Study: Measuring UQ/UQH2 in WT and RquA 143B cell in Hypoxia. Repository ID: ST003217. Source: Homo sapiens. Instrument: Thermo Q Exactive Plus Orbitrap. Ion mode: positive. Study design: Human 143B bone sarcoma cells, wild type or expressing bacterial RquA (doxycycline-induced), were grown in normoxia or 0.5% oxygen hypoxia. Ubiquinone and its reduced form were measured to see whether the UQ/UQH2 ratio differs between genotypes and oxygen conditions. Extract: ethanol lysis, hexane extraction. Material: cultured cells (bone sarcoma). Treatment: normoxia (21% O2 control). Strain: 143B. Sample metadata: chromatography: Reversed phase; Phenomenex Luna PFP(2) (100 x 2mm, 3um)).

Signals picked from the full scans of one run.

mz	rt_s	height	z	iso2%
752.541	516	3.3e4	-	-
745.609	516	3.2e4	-	-
893.704	518	3.7e4	-	-
781.566	519	4.0e4	-	-
817.662	519	3.5e4	-	-
927.767	520	3.6e4	-	-
911.810	521	4.8e4	-	-
842.675	522	3.4e4	-	-
628.623	522	1.0e5	-	-
824.669	522	4.2e4	-	-
912.810	522	3.2e4	1	-
842.675	524	3.2e4	1	-
775.870	525	5.5e4	-	-
842.651	526	3.1e4	-	-
804.576	526	3.1e4	-	-
842.676	529	3.5e4	-	-
774.863	531	9.2e4	-	-
790.897	531	7.9e4	-	-
863.673	531	3.0e4	-	-
870.871	531	3.3e4	-	-
824.643	532	3.9e4	-	-
842.677	532	3.8e4	1	-
628.623	533	9.9e4	-	-
628.630	534	1.2e5	-	-
638.629	534	4.2e4	-	-
842.652	536	3.2e4	-	-
895.703	536	3.1e4	-	-
842.677	536	3.9e4	-	-
638.633	537	4.1e4	-	-
824.644	537	3.7e4	-	-
842.652	539	4.2e4	-	-
824.645	539	3.9e4	-	-
897.729	541	3.2e4	-	-
819.600	542	3.3e4	-	-
824.672	542	4.3e4	-	-
895.702	543	3.5e4	-	-
752.544	543	3.0e4	-	-
819.595	543	3.0e4	-	-
628.631	545	1.3e5	1	-
766.560	545	6.4e4	-	-
